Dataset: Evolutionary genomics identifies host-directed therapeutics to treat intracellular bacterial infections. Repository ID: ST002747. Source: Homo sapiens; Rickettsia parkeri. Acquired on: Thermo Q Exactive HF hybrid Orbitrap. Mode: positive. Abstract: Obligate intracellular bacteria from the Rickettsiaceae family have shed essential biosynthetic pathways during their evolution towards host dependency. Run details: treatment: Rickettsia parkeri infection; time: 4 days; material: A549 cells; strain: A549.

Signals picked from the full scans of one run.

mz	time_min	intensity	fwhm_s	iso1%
268.1039	0.39	9.6e5	1	-
337.2346	0.41	1.7e6	3	17
498.9009	0.42	1.0e7	1	-
566.8883	0.42	6.4e6	1	-
294.9386	0.42	4.9e6	2	-
634.8757	0.42	4.1e6	1	-
702.8631	0.42	2.8e6	2	-
422.1643	0.42	2.0e6	2	24
770.8506	0.42	1.9e6	2	16
221.1697	0.42	1.7e6	3	23
838.8378	0.42	1.5e6	2	-
309.1305	0.42	1.1e6	3	20
261.1307	0.43	1.1e7	2	13
359.2400	0.43	5.2e6	2	20
305.1568	0.43	5.2e6	2	13
270.9774	0.43	3.9e6	2	-
349.1830	0.43	3.5e6	2	14
441.3321	0.43	3.5e6	2	34
388.2539	0.43	3.1e6	6	-
393.2092	0.43	2.7e6	2	21
474.9398	0.43	1.9e6	2	-
302.2182	0.43	1.5e6	2	21
542.9273	0.43	1.4e6	2	-
906.8252	0.43	1.4e6	2	-
406.9523	0.43	1.4e6	2	-
353.1568	0.43	1.3e6	3	20
432.2802	0.43	1.2e6	6	14
242.9253	0.43	1.1e6	2	-
610.9147	0.43	1.1e6	2	-
446.8876	0.43	9.7e5	2	-
375.2140	0.43	9.6e5	2	-
233.0786	0.43	6.1e6	2	8
344.2277	0.43	2.7e6	6	-
275.1463	0.43	2.4e6	4	12
277.1046	0.43	1.8e6	2	-
231.1202	0.43	1.3e6	4	-
365.1571	0.43	9.8e5	2	-
296.1579	0.43	9.4e5	4	-
409.1833	0.43	9.2e5	2	-
239.1488	0.44	3.2e6	6	-
261.1115	0.44	2.7e6	3	-
511.3550	0.44	2.2e6	2	-
302.1960	0.44	2.1e6	4	15
283.1750	0.44	1.7e6	6	17
348.0656	0.44	1.4e6	3	-
322.1736	0.44	9.1e5	4	-
265.1864	0.45	1.5e6	2	-
225.1209	0.45	1.5e6	3	-
324.1892	0.45	1.7e6	3	-
239.1367	0.45	1.7e6	3	-
259.1053	0.45	1.2e6	3	-
316.2118	0.46	6.7e6	3	21
338.2048	0.46	4.2e6	3	19
352.2205	0.46	2.8e6	2	16
354.1787	0.46	1.9e6	3	-
267.1800	0.46	1.5e6	3	12
267.1677	0.46	1.2e6	3	-
372.1893	0.46	1.1e6	2	-
287.0889	0.46	1.0e6	3	-
245.1359	0.46	9.0e5	3	-
281.1834	0.47	2.6e6	2	-
345.1309	0.47	2.3e6	3	12
289.1620	0.47	2.1e6	3	-
271.1150	0.47	1.8e6	3	-
259.2016	0.47	1.6e6	3	-
328.2327	0.47	1.5e6	3	-
345.1516	0.47	1.5e6	3	-
386.2751	0.47	1.4e6	3	-
327.1412	0.47	1.4e6	3	-
386.2047	0.47	1.4e6	2	-
313.1621	0.47	1.3e6	3	-
303.1777	0.47	1.2e6	2	-
381.1884	0.47	1.2e6	8	-
285.1310	0.47	1.2e6	3	-
357.1308	0.47	1.2e6	3	-
339.1412	0.47	1.1e6	3	-
243.1201	0.47	1.1e6	2	-
253.1645	0.47	1.1e6	4	-
372.2591	0.47	1.1e6	3	-
337.1251	0.47	1.1e6	3	-
411.1992	0.47	1.1e6	3	-
342.2482	0.47	1.0e6	3	-
311.1466	0.47	1.0e6	5	-
415.3027	0.47	1.0e6	3	-
279.1201	0.47	9.7e5	3	-
361.1257	0.47	9.2e5	3	-
300.1988	0.48	9.9e6	3	36
526.3613	0.48	7.7e6	4	70
329.1569	0.48	5.6e6	3	18
273.1671	0.48	3.5e6	3	-
567.3640	0.48	2.2e6	3	31
341.1569	0.48	2.0e6	3	-
397.1834	0.48	1.6e6	6	22
245.1858	0.48	1.3e6	3	-
323.1463	0.48	1.2e6	3	-
455.2254	0.48	1.1e6	6	27
325.1621	0.48	9.8e5	5	-
351.2431	0.48	3.2e6	4	69
403.1937	0.48	1.9e6	3	17
434.7801	0.48	1.6e6	3	69
415.1939	0.48	1.1e6	3	-
383.1676	0.48	9.8e5	3	-
343.1732	0.48	9.7e5	3	-
387.1987	0.48	9.4e5	6	-
399.1991	0.48	9.1e5	6	-
251.1853	0.49	2.1e6	3	16
768.5369	0.49	1.8e6	3	45
352.2328	0.49	1.8e6	3	20
364.2331	0.49	1.3e6	5	-
585.3743	0.49	1.2e6	3	36
318.1909	0.50	1.7e6	4	17
256.8504	0.50	9.8e5	3	35
348.2380	0.51	1.7e6	3	18
406.2440	0.51	1.4e6	6	-
320.2066	0.51	9.3e5	3	-
309.2270	0.52	4.2e6	2	16
420.2593	0.52	2.6e6	4	21
334.2222	0.52	2.5e6	2	12
247.1111	0.52	1.6e6	3	-
360.2378	0.52	1.4e6	4	-
434.2752	0.52	1.2e6	6	-
388.2329	0.52	1.2e6	4	19
331.2091	0.52	1.1e6	2	-
529.3125	0.52	1.1e6	2	-
404.2281	0.52	1.0e6	5	-
434.2388	0.52	9.4e5	4	29
244.1907	0.53	5.9e6	2	13
882.5686	0.53	4.0e6	2	59
362.2173	0.53	2.8e6	3	21
346.2223	0.53	2.2e6	5	18
266.1726	0.53	2.2e6	2	-
392.2278	0.53	1.8e6	5	20
392.2643	0.53	1.7e6	9	22
334.1859	0.53	1.6e6	4	-
436.2543	0.53	1.4e6	5	19
478.3012	0.53	1.4e6	4	25
418.2438	0.53	1.3e6	4	-
402.2488	0.53	1.1e6	5	19
289.2484	0.53	1.1e6	2	-
462.2697	0.53	1.1e6	4	-
406.2805	0.53	1.1e6	6	-
374.2173	0.53	9.7e5	5	-
446.2749	0.53	9.5e5	8	21
450.2698	0.53	9.5e5	5	-
441.2097	0.53	9.3e5	10	-
576.3696	0.53	3.7e6	3	73
404.2643	0.53	2.9e6	5	21
427.2806	0.53	2.2e6	3	24
376.2330	0.53	1.8e6	6	22
390.2486	0.53	1.8e6	5	21
464.2857	0.53	1.3e6	6	26
418.2799	0.53	1.3e6	4	20
388.2692	0.53	1.2e6	7	-
448.2906	0.53	1.2e6	13	-
459.2201	0.53	1.1e6	7	32
401.1784	0.53	1.0e6	6	-
424.2543	0.53	1.0e6	4	-
374.2537	0.53	1.0e6	5	-
432.2598	0.53	9.9e5	6	23
482.2961	0.53	9.7e5	3	30
336.2380	0.53	9.5e5	3	-
476.2859	0.53	9.4e5	6	28
460.2905	0.53	9.3e5	9	34
446.3115	0.54	1.1e6	5	23
350.2173	0.55	3.1e6	3	15
384.2956	0.55	2.0e6	2	16
393.2845	0.55	1.7e6	3	-
462.3063	0.55	1.1e6	7	34
431.0948	0.56	1.7e6	3	29
466.3014	0.56	1.3e6	7	32
316.2480	0.56	9.9e5	3	-
450.3063	0.56	9.2e5	7	24
300.2896	0.57	3.8e6	3	20
408.2592	0.57	3.4e6	4	20
385.1832	0.57	2.2e6	9	19
641.4372	0.57	1.4e6	2	34
443.2254	0.57	1.3e6	10	25
228.1959	0.58	1.1e7	3	15
250.1777	0.58	5.2e6	3	16
438.3215	0.58	3.7e6	2	29
273.2535	0.58	1.2e6	3	17
442.3375	0.59	1.0e6	3	29
546.3399	0.60	1.5e6	2	-
273.0909	0.60	9.0e5	3	17
369.1884	0.61	1.2e6	11	18
279.0933	0.61	3.4e6	3	20
357.2144	0.62	4.0e6	2	39
754.4850	0.62	2.0e6	2	43
377.7460	0.62	1.4e6	2	57
429.1909	0.62	1.0e6	5	28
482.3689	0.62	9.6e5	3	20
348.2016	0.63	8.8e6	3	18
641.4011	0.63	9.7e5	2	31
302.3052	0.63	9.0e5	3	20
304.1754	0.63	2.5e6	3	15
332.2067	0.63	1.1e6	3	20
291.2165	0.64	1.1e6	3	15
583.3772	0.65	1.9e6	2	58
343.2955	0.66	2.1e6	2	19
297.1333	0.67	2.1e6	3	20
